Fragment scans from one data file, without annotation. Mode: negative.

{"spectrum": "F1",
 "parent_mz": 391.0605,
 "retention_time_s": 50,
 "peakList": {"169.871": 3, "191.034": 100, "209.930": 3, "215.035": 19, "221.270": 4}}

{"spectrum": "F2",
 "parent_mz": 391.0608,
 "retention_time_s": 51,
 "peakList": {"80.984": 5, "95.933": 5, "191.034": 100, "215.034": 15, "221.274": 6, "369.730": 5, "377.271": 6}}

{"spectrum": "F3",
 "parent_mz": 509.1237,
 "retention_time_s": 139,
 "peakList": {"52.112": 54, "56.054": 49, "70.956": 72, "98.160": 80, "110.752": 62, "124.550": 64, "135.247": 71, "221.289": 100}}

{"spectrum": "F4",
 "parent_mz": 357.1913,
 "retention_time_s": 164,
 "peakList": {"61.987": 18, "88.068": 18, "117.966": 19, "215.205": 48, "215.231": 100}}

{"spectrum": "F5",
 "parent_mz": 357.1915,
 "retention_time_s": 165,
 "peakList": {"91.862": 14, "174.956": 21, "215.205": 29, "215.231": 100, "280.201": 14, "304.278": 22}}

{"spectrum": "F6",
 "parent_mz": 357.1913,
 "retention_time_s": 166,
 "peakList": {"58.031": 12, "88.960": 13, "215.215": 100, "304.280": 17}}

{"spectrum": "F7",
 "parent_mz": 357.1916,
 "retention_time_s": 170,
 "peakList": {"108.496": 50, "118.700": 52, "122.446": 49, "134.982": 47, "216.606": 100, "216.632": 93, "227.521": 57, "232.846": 49}}

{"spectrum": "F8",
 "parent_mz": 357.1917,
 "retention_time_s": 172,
 "peakList": {"52.069": 100, "53.981": 97, "80.059": 99, "127.011": 84}}

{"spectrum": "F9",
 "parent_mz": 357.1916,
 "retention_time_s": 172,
 "peakList": {"174.955": 100, "229.774": 67, "233.894": 81, "247.983": 79}}

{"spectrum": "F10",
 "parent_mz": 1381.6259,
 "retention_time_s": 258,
 "peakList": {"205.071": 4, "221.066": 7, "337.115": 2, "391.301": 3, "393.316": 4, "409.311": 9, "421.311": 8, "441.337": 30, "455.316": 10, "457.333": 3, "485.327": 17, "503.337": 100, "603.390": 4, "647.379": 29, "665.390": 43, "809.430": 3, "827.443": 44}}

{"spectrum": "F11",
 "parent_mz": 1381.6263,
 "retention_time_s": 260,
 "peakList": {"95.013": 4, "99.008": 4, "101.023": 50, "113.023": 42, "115.039": 5, "125.023": 14, "131.034": 13, "143.034": 15, "161.044": 15, "221.067": 4, "391.301": 13, "393.317": 15, "409.312": 27, "421.311": 16, "441.336": 35, "455.317": 12, "457.334": 4, "485.329": 14, "503.338": 100, "647.379": 19, "665.393": 23, "827.439": 11}}

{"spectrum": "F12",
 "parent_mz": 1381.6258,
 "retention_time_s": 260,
 "peakList": {"101.023": 19, "113.023": 13, "125.024": 7, "127.039": 2, "131.034": 4, "143.034": 8, "161.044": 5, "205.071": 5, "221.065": 8, "337.114": 5, "441.337": 16, "455.318": 8, "485.326": 10, "503.337": 79, "603.388": 9, "647.379": 37, "665.391": 72, "665.518": 2, "765.443": 3, "809.435": 15, "827.443": 100, "1286.854": 2}}

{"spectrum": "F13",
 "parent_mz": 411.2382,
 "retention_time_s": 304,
 "peakList": {"215.704": 4, "304.286": 1, "305.177": 1, "411.238": 100}}

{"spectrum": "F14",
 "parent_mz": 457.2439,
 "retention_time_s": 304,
 "peakList": {"174.955": 9, "222.109": 10, "273.240": 9, "411.239": 100}}

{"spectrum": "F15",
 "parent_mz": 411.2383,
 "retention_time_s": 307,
 "peakList": {"74.088": 5, "107.120": 5, "128.011": 4, "259.176": 5, "322.670": 5, "411.238": 100}}

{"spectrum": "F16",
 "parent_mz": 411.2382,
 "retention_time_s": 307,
 "peakList": {"102.948": 1, "125.096": 1, "133.857": 1, "158.975": 1, "315.918": 1, "374.783": 1, "411.238": 100}}

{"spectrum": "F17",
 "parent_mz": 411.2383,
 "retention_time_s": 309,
 "peakList": {"171.833": 4, "304.271": 10, "304.308": 8, "317.834": 4, "325.881": 4, "388.053": 5, "411.238": 100}}

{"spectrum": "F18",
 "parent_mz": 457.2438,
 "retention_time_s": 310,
 "peakList": {"124.002": 87, "146.960": 100, "174.180": 89, "232.929": 88}}

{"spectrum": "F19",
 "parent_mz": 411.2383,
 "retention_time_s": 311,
 "peakList": {"57.633": 77, "65.431": 68, "120.275": 77, "122.407": 79, "221.299": 100, "261.675": 67, "341.037": 89}}

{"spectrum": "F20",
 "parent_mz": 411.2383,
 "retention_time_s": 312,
 "peakList": {"60.535": 11, "61.315": 12, "100.831": 10, "121.804": 12, "150.683": 14, "169.625": 12, "216.056": 79, "411.238": 100}}

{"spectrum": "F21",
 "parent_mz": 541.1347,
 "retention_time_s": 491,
 "peakList": {"125.024": 81, "150.073": 15, "169.013": 19, "202.195": 15, "216.776": 100}}
